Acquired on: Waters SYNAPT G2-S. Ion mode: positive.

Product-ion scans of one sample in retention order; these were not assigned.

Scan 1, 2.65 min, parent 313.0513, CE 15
120.9532   25 / 136.0612   33 / 139.9229   22 / 152.9388   25 / 174.9964   23 / 178.0739   24 / 181.0095   999 / 190.1007   24 / 191.1426   25 / 241.0712   25 / 253.9428   27 / 269.7946   32 / 313.0477   44

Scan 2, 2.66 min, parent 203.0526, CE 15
106.0654   416 / 112.1122   666 / 114.9531   522 / 118.9520   436 / 129.0723   638 / 132.0809   500 / 133.0739   999 / 135.0826   721 / 148.1166   999 / 149.9041   748 / 156.0665   694 / 157.0498   721 / 159.0188   971 / 160.0760   805 / 163.0627   527 / 163.9144   527 / 164.1304   500

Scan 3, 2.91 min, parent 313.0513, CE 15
102.0635   61 / 124.0860   37 / 137.0430   21 / 152.9063   35 / 159.0161   23 / 163.9531   44 / 163.9798   45 / 169.0612   28 / 174.9938   35 / 175.9914   64 / 175.9989   27 / 176.9694   32 / 178.9858   33 / 181.0083   999 / 181.0121   486 / 182.0111   62 / 192.1040   26 / 212.0858   24 / 212.8854   30 / 216.0273   22 / 229.9262   40 / 232.8343   22 / 241.1263   24 / 254.1457   32 / 267.1828   20 / 313.0471   36

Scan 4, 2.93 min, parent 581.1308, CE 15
137.0470   25 / 159.0275   31 / 181.0099   999 / 182.0127   52 / 193.9782   24 / 313.0506   930 / 314.0464   37 / 314.0564   125 / 314.1853   24 / 315.0552   32

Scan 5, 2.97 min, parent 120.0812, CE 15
100.9941   51 / 101.8610   37 / 103.0555   999 / 105.0572   26 / 105.0826   34 / 107.8873   32 / 107.9212   34 / 110.0574   75 / 114.8481   43 / 115.0913   54 / 116.0570   26 / 118.0676   37 / 120.0801   247

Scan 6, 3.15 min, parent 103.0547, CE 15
102.0474   880 / 103.0522   999

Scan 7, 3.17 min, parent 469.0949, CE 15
112.0476   24 / 126.0903   38 / 128.0885   25 / 136.0759   33 / 144.9287   25 / 166.0840   39 / 175.0026   191 / 201.9253   22 / 209.0306   24 / 209.0731   27 / 218.8549   36 / 222.9107   45 / 223.1075   24 / 226.1592   22 / 231.2637   25 / 251.9267   27 / 261.0637   22 / 296.3263   22 / 317.1655   27 / 324.6632   23 / 340.7270   23 / 377.7596   23 / 390.8691   23 / 421.0648   28 / 451.1441   25 / 456.7487   26 / 458.2206   23 / 469.0952   999

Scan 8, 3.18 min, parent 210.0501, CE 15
101.9496   550 / 132.9065   500 / 133.9060   245 / 135.0932   418 / 137.8503   204 / 149.0329   244 / 151.8961   214 / 152.8964   316 / 152.9086   347 / 152.9819   520 / 153.0192   214 / 160.9677   224 / 162.2096   632 / 165.0669   346 / 165.0781   418 / 166.0652   306 / 167.0603   367 / 167.0724   560 / 168.0255   459 / 169.0243   265 / 170.9156   373 / 182.0909   336 / 190.9313   245 / 190.9624   235 / 193.9294   265 / 194.0510   255 / 208.0765   489 / 210.0484   999

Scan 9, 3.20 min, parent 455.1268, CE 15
107.0464   32 / 130.0490   31 / 147.9983   29 / 159.0282   999 / 160.0239   90 / 160.0296   217 / 160.0339   136 / 161.0335   37 / 161.0435   31 / 162.9676   36 / 190.8466   28 / 190.9586   41 / 194.1313   28 / 210.0504   242 / 216.9481   29 / 249.8670   36 / 268.0041   39 / 272.0083   74 / 317.0808   77 / 319.0880   38 / 328.1252   32 / 359.0851   50 / 359.8477   30 / 364.7655   43 / 397.2166   29 / 409.0917   36 / 410.1138   28 / 455.1210   66

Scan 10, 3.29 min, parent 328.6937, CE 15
105.0738   34 / 110.0352   55 / 113.0708   39 / 128.1057   67 / 130.0672   39 / 136.0643   50 / 140.0370   44 / 142.0333   30 / 145.0938   44 / 147.9933   33 / 150.9501   33 / 159.8578   30 / 184.0303   32 / 185.8721   39 / 193.0890   38 / 197.0045   999 / 208.9942   46 / 212.1420   76 / 232.0851   34 / 251.1469   33 / 260.1517   45 / 271.1113   31 / 280.9059   58 / 286.1526   40 / 290.8521   33 / 293.9981   31 / 309.7556   41 / 313.0127   31

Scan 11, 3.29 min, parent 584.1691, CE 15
136.0624   143 / 155.1198   101 / 196.9606   136 / 210.0502   999 / 222.9184   98 / 226.0274   130 / 241.9976   98 / 243.1560   159 / 250.0633   163 / 278.0285   107 / 287.0916   181 / 291.0620   114 / 303.0023   152 / 308.1000   121 / 311.0892   124 / 315.0975   250 / 320.9854   123 / 328.0978   150 / 329.0437   167 / 336.0147   105 / 351.9464   116 / 360.9809   130 / 370.0355   163 / 375.9867   105 / 429.8646   94 / 456.0157   103 / 569.2181   118 / 584.1690   93

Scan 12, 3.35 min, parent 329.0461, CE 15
108.0505   45 / 110.0696   31 / 110.0724   63 / 110.0974   47 / 112.0883   92 / 114.0958   32 / 120.0812   36 / 132.0809   35 / 149.0196   33 / 153.1052   33 / 170.0333   38 / 170.0815   37 / 171.0848   32 / 175.1173   82 / 178.9781   37 / 197.0039   999 / 198.0063   68 / 198.0148   63 / 201.8410   55 / 206.9578   51 / 215.9658   37 / 243.1450   47 / 258.0002   37 / 289.8352   48 / 295.2735   40 / 311.9618   37 / 312.2223   33 / 329.0457   588

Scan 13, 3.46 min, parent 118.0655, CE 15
103.0537   235 / 103.1088   67 / 115.0563   124 / 118.0657   999

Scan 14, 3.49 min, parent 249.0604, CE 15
110.9753   24 / 119.0356   132 / 122.0728   32 / 136.0294   23 / 136.0621   999 / 137.0666   58 / 149.9058   42 / 158.0675   20 / 162.0788   33 / 167.9190   35 / 174.1037   69 / 176.0965   29 / 178.0408   30 / 219.1272   33 / 249.0614   78

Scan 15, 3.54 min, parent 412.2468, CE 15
114.0596   60 / 119.0336   56 / 136.0628   999 / 137.0615   123 / 137.0668   94 / 162.0752   81 / 173.0660   47 / 180.0785   51 / 181.1090   71 / 183.1183   54 / 205.9617   43 / 211.1158   47 / 213.0809   44 / 213.1208   89 / 226.1406   46 / 228.1444   40 / 232.0832   38 / 235.1542   42 / 286.0949   51 / 289.9537   45 / 290.1600   39 / 293.1953   47 / 299.0422   40 / 309.7637   53 / 388.1618   49 / 401.2560   38 / 406.1847   82 / 412.2473   77

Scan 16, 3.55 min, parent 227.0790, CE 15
108.0688   222 / 119.0588   444 / 127.0291   343 / 130.0642   999 / 131.0171   343 / 131.0744   192 / 132.9044   494 / 144.1378   343 / 146.9565   494 / 149.9088   936 / 150.9050   303 / 151.1913   231 / 152.9012   182 / 156.8901   201 / 157.0987   212 / 164.9492   212 / 165.1035   222 / 167.9151   686 / 169.9084   404 / 169.9305   282 / 181.8342   232 / 182.0495   343 / 182.0908   222 / 184.0470   333 / 185.0344   222 / 192.9781   362 / 206.0753   212 / 219.8017   202

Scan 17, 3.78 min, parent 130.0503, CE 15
115.0558   999 / 128.0486   560

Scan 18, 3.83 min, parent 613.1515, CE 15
131.0457   141 / 135.0446   117 / 136.0626   999 / 152.0557   141 / 153.0539   111 / 162.0220   149 / 173.0297   117 / 177.0348   131 / 181.0631   119 / 199.0702   209 / 210.0311   157 / 231.0426   992 / 233.0500   111 / 256.0940   107 / 268.1031   149 / 283.0509   95 / 348.0728   330 / 355.0633   182 / 355.0740   396 / 396.0809   107 / 462.0967   245 / 462.1106   143 / 500.1828   140 / 504.0956   122 / 557.7288   138 / 580.2706   106 / 596.2628   152 / 613.1524   176

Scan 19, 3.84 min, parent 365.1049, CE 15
110.0708   276 / 110.9764   175 / 112.0893   206 / 116.0735   158 / 119.0341   166 / 120.0818   143 / 133.9546   241 / 137.0718   154 / 152.0550   373 / 154.0794   169 / 165.0323   135 / 171.0706   194 / 172.1081   197 / 180.9778   157 / 191.9750   291 / 198.9007   147 / 215.0611   238 / 220.0723   204 / 225.0980   182 / 248.1112   217 / 249.0035   122 / 290.0579   129 / 308.1883   263 / 309.0598   132 / 340.2160   163 / 354.1291   129 / 365.0998   999 / 365.1087   766

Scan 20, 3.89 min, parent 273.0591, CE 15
102.9269   81 / 114.9034   106 / 118.0267   108 / 120.0821   138 / 121.8804   76 / 130.0501   141 / 132.9044   100 / 135.9834   141 / 136.9703   106 / 142.9595   84 / 144.1055   76 / 149.0490   154 / 153.0308   87 / 154.0619   108 / 158.0200   87 / 158.9279   106 / 159.0277   999 / 166.1198   81 / 173.8698   106 / 175.1208   144 / 175.9185   95 / 180.1026   84 / 191.1138   79 / 197.9028   162 / 201.0439   89 / 204.1046   103 / 212.8728   144 / 227.0587   89

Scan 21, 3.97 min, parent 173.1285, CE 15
105.0553   677 / 116.0716   356 / 116.9314   356 / 117.0338   372 / 118.9233   880 / 120.0810   339 / 126.0607   271 / 128.0539   254 / 128.1216   898 / 131.0483   474 / 156.0934   406 / 162.0756   999 / 170.0786   305

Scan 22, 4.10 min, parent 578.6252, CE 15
101.0716   589 / 103.0578   558 / 110.0734   947 / 112.0865   798 / 129.1013   999 / 130.0488   671 / 136.0604   581 / 159.9995   626 / 197.1058   410 / 209.1392   796 / 212.9007   388 / 236.1148   455 / 292.1768   432 / 297.0335   398 / 326.1769   395 / 326.6820   388 / 402.3511   507 / 427.2305   581 / 442.6827   529 / 445.9004   410 / 470.2480   559 / 482.2531   455 / 501.1785   440 / 501.7176   395 / 504.0872   515 / 513.5889   432 / 561.2698   432 / 562.2841   395

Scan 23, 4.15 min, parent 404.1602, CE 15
111.0916   21 / 133.0629   29 / 136.0625   55 / 148.0067   264 / 149.0141   72 / 164.0021   289 / 165.0056   55 / 165.0100   139 / 175.0714   45 / 176.0807   27 / 191.9963   326 / 192.0564   240 / 192.9980   24 / 207.0802   405 / 208.0833   38 / 251.0699   86 / 271.0857   85 / 301.0974   167 / 302.0982   31 / 317.0919   999 / 318.0951   203 / 319.0864   39 / 345.0821   31 / 404.1564   102 / 404.1644   63

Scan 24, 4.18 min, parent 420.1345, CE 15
116.0163   57 / 118.0661   66 / 136.0619   999 / 137.0662   90 / 153.0654   132 / 170.0705   58 / 172.0886   168 / 207.9726   80 / 223.0541   217 / 226.0069   140 / 233.0584   49 / 243.0782   110 / 243.1245   60 / 269.9411   50 / 269.9489   51 / 287.9575   73 / 297.0077   66 / 315.1023   72 / 315.1114   68 / 330.0426   50 / 333.0661   260 / 333.0730   109 / 334.0714   53 / 339.0170   55 / 360.9748   71 / 361.0599   57 / 376.9718   186 / 394.9852   179

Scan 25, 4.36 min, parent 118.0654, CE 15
107.9717   64 / 111.0034   165 / 111.8767   50 / 118.0658   999

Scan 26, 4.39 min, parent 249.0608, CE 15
103.0378   73 / 117.9886   59 / 119.0364   53 / 120.0823   56 / 127.8870   65 / 132.9024   96 / 133.9147   61 / 135.0559   57 / 136.0613   487 / 138.0528   59 / 149.9064   183 / 160.0567   45 / 166.9309   69 / 167.9159   165 / 172.9200   79 / 175.0266   45 / 190.9303   165 / 191.0701   49 / 192.0486   67 / 193.9840   47 / 208.9411   102 / 212.0210   59 / 214.0734   47 / 216.0795   57 / 223.1194   79 / 233.8380   90 / 234.0775   71 / 249.0610   999

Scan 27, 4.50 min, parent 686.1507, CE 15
259.0158   67 / 278.0763   106 / 285.0692   78 / 315.0789   410 / 316.0853   37 / 333.0906   125 / 347.0795   120 / 403.0691   162 / 403.0789   42 / 413.0548   260 / 429.1205   74 / 459.1327   544 / 460.1356   124 / 461.1372   45 / 476.1252   65 / 477.1413   39 / 513.1444   36 / 532.1105   55 / 557.1091   537 / 558.1124   147 / 559.1071   38 / 588.1749   522 / 589.1765   131 / 590.1740   72 / 668.1366   141 / 668.1500   36 / 669.1465   35 / 686.1514   999

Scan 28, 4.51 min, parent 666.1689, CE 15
131.0454   237 / 142.0883   57 / 177.0338   155 / 179.0302   62 / 181.0612   106 / 184.0959   175 / 231.0444   147 / 232.0435   71 / 261.1074   67 / 263.1218   81 / 293.1002   207 / 294.1020   217 / 295.0947   314 / 327.0951   64 / 359.1148   57 / 437.1494   391 / 438.1534   842 / 438.1625   257 / 439.1492   999 / 440.1505   124 / 537.1255   191 / 549.1840   80 / 550.1797   121 / 567.1918   508 / 568.1909   520 / 569.1904   121 / 591.1414   73 / 666.1732   348

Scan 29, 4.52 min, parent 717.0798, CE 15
201.9835   55 / 212.9802   71 / 222.9456   159 / 265.9397   64 / 288.0611   94 / 299.9651   66 / 314.0300   78 / 314.0400   233 / 315.0487   59 / 325.9453   117 / 329.0059   59 / 346.0177   113 / 347.0171   321 / 349.0145   80 / 366.0100   61 / 378.0232   118 / 405.7158   79 / 412.0127   999 / 413.0218   357 / 414.0048   55 / 415.0240   112 / 444.9919   188 / 446.9884   107 / 591.0535   66 / 693.2815   56 / 700.0686   69 / 700.0800   88 / 709.8332   58

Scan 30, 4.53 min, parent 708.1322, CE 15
189.0242   64 / 249.0603   76 / 278.0771   48 / 300.0532   82 / 301.0450   67 / 318.0642   66 / 332.0245   89 / 333.0901   281 / 412.0188   56 / 431.1526   49 / 435.0311   264 / 435.0406   300 / 437.0330   62 / 459.1355   61 / 477.1392   144 / 481.1099   65 / 512.7653   58 / 549.1606   82 / 579.0864   105 / 579.0983   58 / 610.1533   219 / 617.5978   55 / 664.7738   58 / 670.0190   58 / 675.6121   59 / 682.8483   65 / 690.4784   60 / 708.1338   999

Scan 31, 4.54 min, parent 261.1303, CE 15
105.0580   83 / 112.9216   94 / 120.0848   64 / 121.0276   78 / 130.0500   57 / 130.0667   175 / 131.0724   57 / 131.9462   51 / 136.0747   62 / 144.0798   76 / 146.0624   142 / 151.0086   198 / 151.9205   99 / 156.0181   122 / 156.9130   83 / 157.0742   51 / 172.1098   85 / 178.9079   69 / 181.0542   76 / 186.0652   142 / 197.0826   62 / 198.0243   60 / 216.0894   53 / 219.9912   53 / 222.0919   87 / 232.0421   71 / 247.1766   99 / 261.1292   999

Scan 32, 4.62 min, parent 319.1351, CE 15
103.0380   701 / 103.0556   581 / 105.0665   522 / 108.0391   760 / 110.0699   760 / 112.0774   522 / 112.9677   447 / 113.0815   552 / 116.9322   639 / 129.0998   745 / 135.0815   581 / 141.0512   537 / 145.0267   805 / 160.0624   446 / 165.1167   641 / 172.8660   701 / 174.8847   999 / 186.0978   447 / 218.1473   492 / 227.1002   492 / 228.0215   507 / 232.8285   477 / 258.1130   522 / 262.8326   522 / 265.0343   477 / 303.1371   469 / 303.1443   843 / 304.8004   492

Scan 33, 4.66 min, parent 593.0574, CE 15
129.1023   999 / 136.0666   456 / 169.1298   443 / 197.1279   290 / 238.0833   336 / 243.1102   348 / 261.1242   373 / 339.1805   340 / 343.1873   419 / 396.1943   419 / 407.7273   419 / 437.1167   286 / 455.7485   344 / 466.2422   303 / 487.9267   406 / 506.7574   394 / 507.5182   290 / 519.2046   352 / 523.2756   328 / 543.2815   303 / 564.0418   410 / 568.0399   419 / 568.2942   323 / 568.7913   361 / 569.3012   336 / 574.2584   352 / 574.3026   357 / 580.2916   323

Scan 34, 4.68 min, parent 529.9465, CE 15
129.1022   999 / 136.0633   947 / 155.0825   437 / 165.9606   394 / 172.0074   407 / 173.0961   646 / 180.1173   478 / 209.9986   439 / 253.0077   342 / 266.1328   362 / 269.0867   536 / 287.1683   485 / 294.0447   426 / 299.1342   355 / 308.1191   407 / 320.1423   381 / 352.0144   353 / 369.8683   685 / 388.4102   439 / 392.0315   672 / 421.7062   523 / 427.0033   355 / 434.2393   485 / 440.2187   368 / 456.2199   420 / 475.0130   349 / 517.1399   388 / 521.7379   420

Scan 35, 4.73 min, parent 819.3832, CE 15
596.7905   55 / 615.7370   48 / 628.3090   40 / 707.1390   57 / 710.6827   42 / 711.6652   46 / 720.3425   38 / 757.0295   51 / 758.6924   44 / 759.7078   56 / 764.6925   60 / 769.0325   39 / 770.7872   43 / 775.3615   60 / 785.0340   61 / 785.0601   45 / 786.7126   55 / 795.0332   73 / 799.3707   61 / 799.7247   86 / 804.7105   44 / 805.0209   46 / 809.3734   78 / 809.7029   49 / 813.3738   63 / 814.0339   50 / 817.6174   43 / 819.3806   999

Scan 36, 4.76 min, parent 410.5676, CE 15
102.0565   122 / 104.0532   186 / 113.0724   110 / 129.1000   188 / 129.1056   273 / 136.0632   999 / 136.9324   218 / 155.0841   100 / 159.0904   110 / 173.0968   103 / 185.0955   105 / 193.0976   100 / 199.1118   191 / 211.1150   98 / 213.1215   120 / 215.1363   181 / 227.1020   98 / 240.1301   91 / 240.1671   169 / 257.1926   89 / 270.1161   100 / 281.0333   237 / 287.1481   106 / 323.0437   142 / 351.1684   91 / 355.1983   149 / 379.0209   156 / 395.2137   105

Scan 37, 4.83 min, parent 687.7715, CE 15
234.9971   211 / 385.0522   759 / 386.0514   107 / 508.2197   114 / 508.7151   141 / 508.7273   792 / 509.2253   578 / 509.7286   238 / 510.2244   101 / 529.2008   85 / 541.6781   81 / 550.6982   104 / 557.2159   116 / 557.7170   120 / 574.2399   94 / 578.2073   129 / 585.1970   115 / 585.2092   94 / 585.7137   121 / 607.2344   82 / 614.7291   999 / 615.2216   292 / 615.2351   899 / 615.7330   220 / 646.3212   98 / 657.7430   137 / 658.2530   295 / 687.7703   563

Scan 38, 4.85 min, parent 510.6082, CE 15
120.0826   112 / 129.1051   278 / 129.9888   114 / 136.0602   258 / 155.0800   117 / 160.0349   372 / 169.1095   94 / 230.1506   126 / 243.0909   91 / 252.1350   133 / 271.2538   105 / 279.1593   100 / 303.1398   196 / 331.1418   186 / 339.7730   103 / 347.9776   100 / 361.1979   114 / 401.8423   93 / 410.5049   91 / 450.1718   247 / 460.8248   128 / 468.1803   999 / 468.1974   139 / 469.1871   193 / 482.7308   185 / 484.5782   122 / 493.2625   96 / 504.7257   103

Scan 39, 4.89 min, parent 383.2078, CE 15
115.0867   539 / 126.0515   500 / 129.1038   971 / 133.0615   802 / 138.0901   618 / 144.0723   579 / 169.1052   539 / 177.0241   816 / 192.1167   513 / 204.0600   789 / 205.0976   868 / 210.0614   552 / 211.1820   855 / 250.1547   526 / 252.1314   579 / 255.0969   539 / 256.1731   631 / 270.1274   999 / 300.7987   579 / 303.1635   762 / 318.8572   723 / 336.8652   526 / 337.0058   631 / 348.1496   644 / 357.2037   973 / 364.1786   565 / 367.1596   710 / 377.1902   789

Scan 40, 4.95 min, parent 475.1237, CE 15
110.0694   117 / 110.0726   195 / 129.1021   177 / 133.0782   199 / 139.0511   125 / 174.0504   129 / 178.0688   189 / 179.0726   217 / 180.0849   131 / 201.0591   118 / 268.8282   162 / 271.0508   142 / 273.1162   176 / 303.0012   147 / 304.0703   999 / 309.9771   162 / 315.0703   114 / 321.1594   116 / 336.1753   138 / 356.3181   125 / 361.1250   138 / 378.1931   215 / 382.7164   131 / 399.1213   116 / 431.0647   120 / 441.1314   171 / 475.1172   978 / 475.1273   790

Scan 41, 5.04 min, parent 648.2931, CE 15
110.0719   129 / 129.1018   82 / 135.0958   71 / 136.0752   120 / 232.0463   70 / 236.0710   76 / 263.0808   69 / 325.1182   70 / 347.1696   80 / 367.0828   78 / 369.1227   72 / 399.1274   79 / 437.1665   80 / 437.2180   78 / 477.1993   82 / 488.2210   72 / 551.7952   136 / 565.2457   108 / 574.2554   110 / 577.2574   77 / 597.2112   71 / 604.2633   164 / 604.2785   166 / 609.3042   96 / 614.5557   73 / 635.7606   82 / 638.5991   76 / 648.2961   999

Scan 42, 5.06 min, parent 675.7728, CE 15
147.0910   275 / 234.9966   512 / 235.9996   49 / 359.0985   46 / 363.0709   41 / 467.7101   88 / 468.2112   94 / 507.6979   40 / 516.6992   39 / 538.1905   169 / 538.2018   253 / 538.6916   114 / 538.7028   115 / 539.1959   75 / 567.2170   61 / 573.7167   999 / 574.2167   686 / 574.7265   81 / 575.2184   72 / 602.7405   47 / 603.7323   42 / 606.2663   49 / 611.7405   105 / 640.2523   40 / 646.7606   252 / 647.2490   95 / 647.2612   117 / 647.2787   44

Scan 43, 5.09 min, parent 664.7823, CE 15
147.0920   999 / 148.0940   144 / 231.0472   22 / 293.0989   20 / 341.0945   33 / 359.0990   206 / 360.0995   34 / 437.1407   21 / 437.1527   42 / 456.7199   80 / 456.7289   36 / 457.2216   25 / 534.2214   30 / 566.1965   20 / 592.2473   23 / 606.2585   27 / 635.7658   305 / 636.2654   190 / 636.7625   29 / 636.7817   46

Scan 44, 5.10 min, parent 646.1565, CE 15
110.0712   661 / 129.1029   322 / 234.9982   466 / 264.0661   653 / 270.1391   317 / 307.0735   396 / 358.9960   354 / 456.1615   365 / 460.2299   333 / 461.4061   386 / 467.7036   317 / 469.7689   550 / 480.2109   330 / 481.2288   338 / 482.4594   365 / 500.6796   454 / 508.2405   550 / 517.1142   441 / 573.7206   469 / 600.2870   508 / 602.2285   415 / 602.2567   452 / 604.2686   999 / 610.3243   317 / 611.9445   328 / 621.3002   333 / 637.2435   766 / 641.3334   344

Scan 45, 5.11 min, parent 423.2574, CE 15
101.0661   283 / 101.1056   254 / 110.0719   999 / 115.0881   328 / 120.0809   450 / 129.1024   311 / 129.1067   335 / 130.0451   286 / 136.0773   381 / 146.0596   307 / 148.0393   286 / 152.0790   271 / 153.0672   270 / 155.0811   339 / 162.0869   244 / 181.0423   286 / 190.1238   447 / 257.2023   275 / 273.1377   286 / 289.9633   286 / 339.0843   245 / 339.1351   370 / 339.1527   254 / 348.7169   249 / 363.1937   376 / 364.1799   265 / 367.2027   244 / 370.2858   254

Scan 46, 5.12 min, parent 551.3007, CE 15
120.0802   770 / 129.1040   999 / 136.0569   464 / 191.0806   382 / 212.1044   484 / 213.1204   498 / 231.0443   375 / 231.2635   750 / 244.1239   375 / 252.0188   470 / 259.0083   368 / 316.6849   368 / 328.0463   389 / 341.1801   477 / 360.0354   405 / 376.1729   470 / 404.0158   389 / 420.1548   450 / 422.2135   477 / 423.7048   395 / 430.2085   409 / 438.7730   457 / 439.2790   443 / 441.8642   409 / 477.2724   409 / 516.2525   498 / 519.2436   395 / 548.6125   552

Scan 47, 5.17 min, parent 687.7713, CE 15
110.0720   316 / 307.0695   208 / 385.0421   285 / 385.0501   307 / 401.6944   253 / 432.4514   208 / 508.7230   596 / 508.7351   733 / 509.2303   912 / 509.7262   283 / 527.1490   235 / 529.2462   256 / 536.3154   262 / 548.7072   211 / 598.2280   226 / 601.7440   319 / 607.2145   325 / 614.7246   682 / 614.7375   608 / 615.2352   693 / 615.7299   392 / 629.9410   286 / 630.7772   226 / 657.7379   276 / 657.7593   283 / 658.2537   295 / 682.9288   223 / 687.7708   999

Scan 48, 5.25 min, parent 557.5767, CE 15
110.0705   744 / 112.0854   829 / 120.0803   754 / 129.1022   627 / 136.0633   616 / 203.0798   818 / 240.1688   595 / 256.1057   563 / 296.0331   754 / 301.1298   659 / 302.1252   744 / 306.0737   765 / 308.9289   722 / 420.1933   999 / 459.2350   999 / 460.1742   850 / 466.6997   754 / 482.1803   797 / 499.2852   870 / 499.7844   935 / 500.3002   712 / 512.4189   659 / 526.9758   871 / 529.9272   563 / 538.2142   563 / 539.3090   638 / 540.2341   552 / 549.1723   627

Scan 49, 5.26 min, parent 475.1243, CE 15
110.0698   280 / 120.0842   158 / 140.0687   170 / 151.0478   203 / 203.1520   227 / 227.0480   191 / 237.9167   149 / 271.1458   221 / 275.8170   209 / 283.1013   170 / 292.6964   209 / 304.0681   386 / 304.0765   466 / 316.1938   155 / 356.1912   762 / 356.2005   192 / 357.1954   221 / 358.2016   173 / 366.1342   197 / 382.6996   173 / 394.7081   155 / 397.0648   155 / 397.1515   215 / 404.1821   170 / 440.2257   149 / 455.7587   230 / 467.1997   164 / 475.1212   999

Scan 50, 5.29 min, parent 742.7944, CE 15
111.0547   48 / 136.0754   74 / 432.1982   78 / 614.2705   61 / 637.2589   58 / 642.7678   62 / 655.7697   63 / 668.7527   50 / 677.2708   87 / 678.2524   60 / 678.2660   60 / 679.2930   52 / 684.4504   49 / 685.2830   96 / 686.2870   108 / 689.7777   155 / 690.2753   98 / 690.2936   76 / 692.6177   52 / 698.2988   54 / 713.2655   55 / 719.3237   48 / 733.7806   102 / 734.2842   270 / 734.7798   111 / 734.7998   75 / 735.2777   50 / 742.7958   999

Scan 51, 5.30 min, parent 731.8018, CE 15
185.0907   59 / 351.6544   64 / 387.0893   58 / 436.1111   59 / 467.0876   55 / 531.3005   52 / 596.2773   59 / 607.9383   58 / 635.2013   59 / 638.7864   70 / 669.9163   82 / 670.1119   51 / 674.7839   106 / 674.7941   60 / 675.7787   51 / 686.2720   57 / 687.3068   138 / 687.3268   55 / 687.7885   53 / 715.3383   50 / 723.2864   355 / 723.3010   98 / 723.7968   365 / 724.2843   101 / 726.0642   54 / 726.5798   57 / 727.6792   50 / 731.8034   999
